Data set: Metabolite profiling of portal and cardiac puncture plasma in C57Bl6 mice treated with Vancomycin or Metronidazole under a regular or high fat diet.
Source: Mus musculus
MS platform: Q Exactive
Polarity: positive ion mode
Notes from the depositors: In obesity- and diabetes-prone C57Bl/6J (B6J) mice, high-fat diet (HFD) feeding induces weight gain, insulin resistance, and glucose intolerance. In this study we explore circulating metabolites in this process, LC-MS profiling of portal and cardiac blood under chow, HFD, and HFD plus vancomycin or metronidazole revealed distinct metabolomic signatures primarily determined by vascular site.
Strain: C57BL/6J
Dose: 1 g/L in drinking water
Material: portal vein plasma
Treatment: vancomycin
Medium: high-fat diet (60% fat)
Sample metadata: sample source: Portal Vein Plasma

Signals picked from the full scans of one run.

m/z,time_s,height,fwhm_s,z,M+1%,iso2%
400.339,407,2.4e6,3,1,26,-
84.617,407,5.6e5,5,-,-,-
425.284,407,1.9e5,2,-,-,-
188.070,407,1.8e5,2,-,-,-
744.548,407,1.6e6,3,1,53,-
746.563,407,1.2e6,4,1,50,-
774.629,407,2.7e5,4,-,-,-
770.054,407,2.1e5,2,-,-,-
159.921,407,1.8e5,3,-,-,-
158.092,407,2.7e6,2,-,-,-
744.584,407,2.1e6,3,1,48,-
776.608,407,2.4e5,3,1,28,-
730.533,407,2.1e6,3,1,51,-
748.576,407,6.8e5,3,1,44,-
304.210,407,4.4e5,3,-,-,-
81.393,407,2.9e5,2,-,-,-
84.731,407,2.6e5,2,-,-,-
781.046,407,2.1e5,4,-,-,-
398.324,408,4.9e5,3,-,-,-
795.566,408,1.8e5,2,-,-,-
166.085,408,2.0e6,1,-,-,-
234.097,408,2.1e5,2,-,-,-
81.617,408,1.3e6,3,-,-,-
718.569,408,8.8e5,3,1,49,-
81.615,408,8.0e5,3,-,-,-
720.548,408,6.1e5,3,1,49,11
81.728,408,5.2e5,3,-,-,-
81.727,408,2.9e5,3,-,-,-
769.552,408,2.7e5,3,-,-,-
84.731,408,2.3e5,2,-,-,-
86.096,408,1.8e5,1,-,-,-
564.355,408,5.6e5,4,1,32,-
754.530,408,3.5e5,3,1,45,-
774.556,408,3.2e5,4,-,-,-
141.000,408,2.8e5,5,-,-,-
369.283,408,2.5e5,3,-,-,-
88.075,409,3.2e5,4,-,-,-
768.581,409,2.2e5,4,1,42,-
206.091,409,1.8e5,3,-,-,-
128.130,409,4.4e5,1,-,-,-
704.516,409,2.1e5,3,-,-,-
720.584,409,2.7e6,4,1,44,12
706.532,409,2.6e6,3,1,40,12
648.375,409,1.0e6,4,1,33,8
768.543,409,1.8e5,3,-,-,-
102.127,409,1.6e6,3,-,-,-
347.140,409,6.1e5,4,1,24,-
144.981,409,5.3e5,2,-,-,-
301.283,409,4.5e5,3,1,17,-
371.324,409,3.4e5,4,-,-,-
166.077,409,3.1e5,4,-,-,-
252.180,409,2.6e5,3,-,-,-
653.330,409,2.3e5,4,1,28,-
193.096,410,3.3e5,3,1,10,-
173.129,410,1.9e6,1,-,-,-
121.083,410,1.1e6,2,-,-,-
272.206,410,7.2e5,3,1,14,-
742.566,410,2.4e5,4,1,44,-
369.122,410,2.3e5,3,1,13,-
393.306,410,2.1e5,3,-,-,-
250.179,410,1.9e5,3,-,-,-
144.981,410,6.8e5,3,-,-,-
191.081,410,2.7e5,4,1,10,-
728.515,410,1.9e5,4,1,57,-
246.077,410,1.8e5,12,-,-,-
175.139,411,2.4e6,1,-,-,-
146.980,411,3.9e5,4,-,-,-
114.066,411,2.0e5,11,-,-,-
131.048,411,4.6e5,3,1,14,-
221.091,411,6.9e5,3,1,13,-
103.054,411,2.3e5,3,-,-,-
188.067,411,1.8e5,3,-,-,-
102.127,411,1.8e6,2,-,-,-
149.059,411,6.4e5,3,1,12,-
167.083,411,3.8e5,3,-,-,-
190.085,411,2.7e5,3,1,8,-
397.108,411,1.8e5,3,-,-,-
243.072,411,1.8e5,2,-,-,-
210.049,412,2.1e6,4,1,11,-
776.573,412,2.6e5,3,1,56,-
172.123,412,1.9e5,3,-,-,-
127.124,412,1.0e6,3,-,-,-
157.109,412,2.0e5,2,-,-,-
218.099,412,1.1e6,3,1,10,-
370.293,412,4.4e5,3,1,28,-
151.096,412,3.0e5,11,-,-,-
118.064,412,2.4e5,8,-,-,-
405.158,412,1.8e5,2,-,-,-
130.158,412,7.4e5,5,1,8,-
372.308,413,6.5e5,3,1,24,-
171.185,413,5.2e5,36,-,-,-
116.143,413,2.4e5,5,1,7,-
239.147,413,2.2e5,10,-,-,-
88.112,413,6.9e5,3,1,6,-
101.070,413,6.9e5,6,-,-,-
171.148,413,6.5e5,6,-,-,-
128.081,414,8.5e5,1,-,-,-
347.148,414,2.1e5,3,1,28,-
83.060,415,3.1e5,18,-,-,-
101.070,415,8.1e5,1,-,-,-
130.097,415,7.1e5,3,1,6,-
90.976,415,4.2e5,5,-,-,-
173.200,415,2.8e5,10,-,-,-
102.127,415,2.2e6,5,-,-,-
286.222,415,6.9e5,3,1,13,-
139.122,415,2.5e5,11,-,-,-
204.044,415,1.8e5,3,-,-,-
101.070,416,9.2e5,4,1,4,-
173.078,416,4.5e5,5,-,-,-
124.086,416,3.4e5,11,1,10,-
128.081,416,2.1e6,2,1,5,10
258.191,416,2.1e5,3,1,15,-
158.153,416,6.2e5,3,1,13,-
427.300,416,3.5e5,18,-,-,-
146.164,416,3.3e5,11,-,-,-
72.080,416,1.0e6,1,-,-,-
155.010,416,5.4e5,3,-,-,-
135.101,416,2.2e5,35,-,-,-
347.297,417,5.5e5,3,1,25,-
274.096,417,2.7e5,2,-,-,-
182.984,417,2.3e5,5,-,-,-
74.060,418,2.8e5,3,-,-,-
72.080,418,2.7e6,1,-,-,-
128.070,418,2.0e5,2,-,-,-
235.159,418,1.9e5,5,-,-,-
136.075,418,2.7e6,3,1,10,-
123.043,418,4.7e5,3,-,-,-
167.154,418,4.4e5,7,-,-,-
613.336,418,2.4e5,2,-,-,-
119.049,418,2.1e5,3,-,-,-
429.098,418,1.8e5,2,-,-,-
226.044,418,1.5e6,4,1,11,-
365.277,418,7.8e5,4,1,19,-
81.017,418,4.6e5,9,-,-,-
362.017,418,2.1e5,3,-,-,-
100.075,419,2.7e5,18,-,-,-
261.129,419,2.6e5,3,-,-,-
147.043,419,2.6e5,2,-,-,-
150.127,419,2.0e6,4,1,10,-
216.084,419,6.6e5,35,-,-,-
154.122,419,4.7e5,3,-,-,-
172.145,419,2.9e6,4,-,-,-
234.156,419,1.4e6,5,-,-,-
608.381,419,4.3e5,5,-,-,-
697.356,420,5.0e5,4,-,-,-
130.108,420,2.4e5,9,-,-,-
187.021,420,2.4e5,13,-,-,-
693.403,420,3.1e5,3,-,-,-
355.218,420,3.8e5,4,2,66,-
391.281,420,2.0e5,23,-,-,-
698.357,420,1.9e5,2,-,-,-
162.075,420,1.9e5,25,-,-,-
229.201,421,2.2e5,4,-,-,-
784.577,421,2.2e5,10,-,-,-
203.222,421,2.0e5,4,-,-,-
692.400,421,8.4e5,4,-,-,-
193.123,421,4.7e5,1,-,-,-
346.704,421,2.9e5,3,-,-,-
209.104,421,2.3e5,5,-,-,-
240.179,421,1.9e5,6,-,-,-
102.127,421,2.4e6,9,-,-,-
185.164,421,7.9e5,3,-,-,-
158.963,421,2.1e5,6,-,-,-
182.984,421,1.9e5,7,-,-,-
163.132,422,6.2e5,37,-,-,-
226.950,422,5.0e5,5,-,-,-
145.169,422,2.5e5,20,-,-,-
130.108,422,2.3e5,5,-,-,-
87.055,422,2.2e5,3,-,-,-
116.081,422,5.6e5,1,-,-,-
217.103,422,3.6e5,10,1,10,-
100.111,422,2.0e5,13,-,-,-
86.096,422,4.0e5,1,-,-,-
173.200,422,2.8e5,24,1,12,-
239.147,422,2.3e5,21,-,-,-
75.100,423,6.6e5,1,-,-,-
173.078,423,4.0e5,5,1,8,-
195.122,423,5.5e5,34,1,10,-
160.107,423,1.2e6,2,1,6,-
176.065,423,8.6e5,1,-,-,-
90.091,423,3.9e5,4,-,-,-
143.154,423,3.8e5,34,-,-,-
214.140,423,2.5e5,3,1,14,-
116.081,423,1.2e6,3,1,4,6
192.158,424,2.2e6,4,1,10,-
132.095,424,5.0e5,3,-,-,-
780.545,424,2.2e5,5,1,45,-
244.052,425,2.4e5,4,-,-,-
237.085,425,4.6e5,4,1,11,-
81.017,425,3.7e5,18,-,-,-
312.038,425,3.5e5,5,-,-,-
329.140,426,5.9e5,4,-,-,-
173.128,426,3.1e5,3,-,-,-
133.098,426,3.9e5,4,-,-,-
118.097,427,4.1e5,4,-,-,-
482.216,427,2.7e5,3,-,-,-
397.127,427,2.4e5,4,-,-,-
116.143,427,3.2e5,4,-,-,-
133.031,428,4.0e5,1,-,-,-
797.646,428,2.9e5,5,1,53,-
214.084,428,1.9e5,5,-,-,-
166.052,429,6.5e5,2,-,-,-
799.662,429,1.6e6,6,-,-,-
783.630,429,1.3e6,4,1,47,-
652.406,429,3.4e5,4,-,-,-
87.292,429,2.0e5,2,-,-,-
170.024,429,1.9e5,5,-,-,-
211.068,430,2.1e5,5,-,-,-
152.053,430,1.0e6,2,1,6,-
189.086,430,6.1e5,4,1,9,-
102.127,430,1.8e6,7,-,-,-
104.052,430,1.2e6,2,-,-,-
130.086,430,4.7e5,4,1,8,-
148.042,430,1.9e6,6,1,5,5
368.717,430,2.1e5,4,2,48,-
377.230,431,8.5e5,4,2,32,-
771.631,431,3.7e5,4,1,60,-
302.194,431,2.3e5,4,-,-,-
104.052,431,1.4e6,2,1,5,6
736.427,431,6.0e5,4,1,42,11
755.599,431,2.1e5,4,-,-,-
194.021,431,1.3e6,4,1,5,5
781.613,431,3.3e5,8,-,-,-
344.226,431,3.1e5,4,1,20,-
779.597,431,2.5e5,4,1,60,-
757.615,432,1.9e6,4,1,47,-
188.034,432,1.9e5,6,-,-,-
104.052,432,1.1e6,1,-,-,-
171.148,433,2.8e6,2,-,-,-
773.646,433,9.0e5,5,1,48,14
273.088,433,7.4e5,3,1,13,3
782.616,433,1.9e5,7,-,-,-
192.159,433,4.7e5,4,-,-,-
728.572,433,2.6e5,4,-,-,-
746.620,433,1.9e5,5,-,-,-
102.127,434,1.8e6,2,-,-,-
727.564,434,6.7e5,9,-,-,-
329.140,434,4.4e5,3,1,13,-
729.585,434,2.5e6,5,1,48,-
745.616,434,4.5e5,4,-,-,-
751.565,434,3.1e5,5,1,60,-
312.038,434,2.3e5,4,1,10,-
482.216,434,2.1e5,3,1,22,-
397.127,434,2.0e5,3,-,-,-
134.117,435,4.2e5,3,1,10,-
141.000,435,2.8e5,23,-,-,-
364.103,435,2.3e5,5,1,22,-
123.091,435,7.1e5,2,-,-,-
753.581,435,5.8e5,4,1,52,-
102.127,436,1.8e6,2,-,-,-
78.172,436,3.5e5,1,-,-,-
78.172,436,7.9e5,2,-,-,-
171.148,436,1.9e6,3,-,-,-
717.584,437,6.8e5,4,1,41,11
123.091,437,8.6e5,2,1,7,-
78.284,437,4.9e5,1,-,-,-
114.091,438,2.9e5,13,-,-,-
184.072,438,1.0e6,13,1,6,-
116.106,438,6.5e5,1,-,-,-
78.284,438,6.1e5,1,-,-,-
343.283,438,2.9e5,5,2,39,-
78.173,439,1.5e6,4,-,-,-
78.172,439,1.1e6,5,-,-,-
443.295,439,5.0e5,3,1,25,-
236.163,439,1.9e5,4,1,19,-
78.283,439,4.4e5,3,-,-,-
726.052,439,3.5e5,4,-,-,-
741.524,439,2.2e5,4,-,-,-
77.949,439,2.0e5,4,-,-,-
78.284,439,6.5e5,2,-,-,-
116.106,440,1.5e6,3,1,6,-
399.244,440,9.5e5,4,2,36,-
719.565,440,3.0e5,4,-,-,-
357.233,440,2.0e5,3,2,35,-
214.084,440,1.8e5,8,-,-,-
780.452,440,2.7e5,3,1,41,12
675.538,441,7.7e5,4,1,41,-
401.721,441,2.1e5,4,2,45,-
785.407,442,2.2e5,3,1,41,-
723.535,442,1.3e6,4,1,51,-
793.537,442,1.0e6,4,1,39,12
711.535,442,1.9e6,2,1,38,9
779.521,442,3.3e5,3,1,37,-
791.521,442,2.5e5,4,1,48,-
712.036,442,2.2e5,2,-,-,-
176.065,442,1.9e5,4,-,-,-
102.127,442,2.7e6,9,-,-,-
185.164,442,1.4e6,3,1,12,-
697.519,442,1.3e6,3,1,44,11
765.505,442,3.1e5,3,1,52,-
743.561,442,1.9e5,3,-,-,-
232.114,443,7.1e5,3,-,-,-
226.928,443,2.5e5,2,-,-,-
305.155,443,2.0e5,2,-,-,-
294.929,443,1.8e5,2,-,-,-
193.130,443,5.9e5,9,-,-,-
90.980,443,7.7e5,5,-,-,-
772.848,443,3.8e5,6,-,-,-
668.864,444,1.8e6,6,-,-,-
236.070,444,1.5e6,8,-,-,-
568.889,444,6.0e5,7,-,-,-
185.114,444,4.8e5,7,-,-,-
90.981,444,2.4e5,3,-,-,-
363.927,444,2.6e6,7,1,39,-
226.932,444,5.4e5,7,-,-,-
296.941,444,4.6e5,7,-,-,-
101.003,444,3.3e5,6,-,-,-
90.971,444,2.6e5,5,-,-,-
736.851,444,2.5e6,6,-,-,-
635.874,444,1.3e6,7,1,46,-
226.960,444,1.2e6,6,-,-,-
226.965,444,7.6e5,5,-,-,-
771.345,444,7.3e5,7,-,-,-
737.353,444,7.1e5,6,-,-,-
92.980,444,6.0e5,7,-,-,-
78.094,444,3.5e5,6,-,-,-
85.648,444,2.7e5,6,-,-,-
78.092,444,2.1e5,7,-,-,-
366.119,444,1.8e5,2,-,-,-
91.979,445,1.4e6,7,-,-,-
90.973,445,8.2e5,3,-,-,-
202.179,445,7.3e5,3,-,-,-
669.366,445,5.4e5,5,2,57,-
90.972,445,4.5e5,6,-,-,-
500.903,445,7.3e5,7,-,-,-
630.442,445,3.7e5,6,-,-,-
199.989,445,3.3e5,7,-,-,-
304.057,445,1.9e5,6,-,-,-
157.083,445,1.8e5,3,-,-,-
635.372,445,2.5e5,3,-,-,-
567.888,446,1.6e6,7,-,-,-
105.042,446,6.1e5,6,-,-,-
270.976,446,3.2e5,5,-,-,-
237.074,446,1.9e5,3,-,-,-
737.854,446,3.3e5,6,-,-,-
188.088,446,2.2e5,1,-,-,-
135.002,446,6.8e5,7,-,-,-
631.445,446,1.8e5,1,-,-,-
132.002,446,1.8e6,7,-,-,-
70.540,446,4.1e5,6,-,-,-
70.539,446,2.2e5,7,-,-,-
703.359,447,6.3e5,2,-,-,-
259.073,447,2.2e5,2,-,-,-
600.878,447,3.8e5,6,-,-,-
146.092,447,2.7e5,2,-,-,-
277.096,448,2.2e5,2,-,-,-
158.958,448,5.0e5,1,-,-,-
411.054,448,2.1e5,2,-,-,-
343.067,449,4.5e5,2,-,-,-
299.104,449,1.3e6,3,1,17,3
321.085,449,5.9e5,2,-,-,-
725.550,449,2.8e5,2,-,-,-
217.103,449,6.0e5,11,-,-,-
261.129,449,2.9e5,4,-,-,-
164.067,449,2.2e5,3,-,-,-
158.958,449,2.4e5,2,-,-,-
162.049,450,2.7e6,1,-,-,-
118.086,450,2.4e6,1,-,-,-
173.078,450,7.1e5,4,1,10,-
72.080,450,6.7e5,1,-,-,-
145.108,450,2.6e6,3,1,8,-
128.081,450,1.9e5,3,-,-,-
175.070,450,1.8e5,5,-,-,-
119.089,450,9.1e5,1,-,-,-
126.136,450,7.6e5,1,-,-,-
142.086,450,2.7e5,7,-,-,-
242.924,450,2.6e5,4,-,-,-
104.106,451,2.3e6,3,-,-,-
216.921,451,1.0e6,1,-,-,-
80.947,451,4.5e5,1,-,-,-
218.919,451,3.2e5,1,-,-,-
423.734,451,1.8e5,3,2,45,-
433.997,451,1.1e6,3,1,11,-
366.010,451,9.9e5,3,1,13,-
80.131,451,8.5e5,1,-,-,-
501.984,451,6.9e5,3,1,11,-
569.971,451,3.4e5,3,1,11,-
637.957,451,2.0e5,3,-,-,-
295.127,451,1.9e5,3,-,-,-
283.124,451,3.4e5,3,-,-,-
437.083,452,4.8e5,3,1,16,-
222.148,452,3.1e5,3,-,-,-
573.057,452,2.6e5,2,-,-,-
379.246,452,2.2e5,3,2,47,-
230.036,452,2.6e6,3,1,7,-
369.096,452,2.0e6,3,1,10,1
261.143,452,7.8e5,3,1,11,-
203.076,452,2.4e5,3,-,-,-
576.143,452,2.1e5,2,-,-,-
102.127,452,2.4e6,3,-,-,-
602.412,452,4.9e5,3,1,31,-
505.070,452,3.6e5,3,1,17,-
81.017,452,2.9e5,87,-,-,-
508.157,452,2.4e5,3,1,11,-
178.992,452,2.1e5,8,-,-,-
644.129,452,2.0e5,3,1,26,-
301.109,453,1.8e6,3,1,11,-
580.430,453,9.8e5,3,1,36,9
440.169,453,5.5e5,2,1,20,-
786.593,453,3.1e5,9,-,-,-
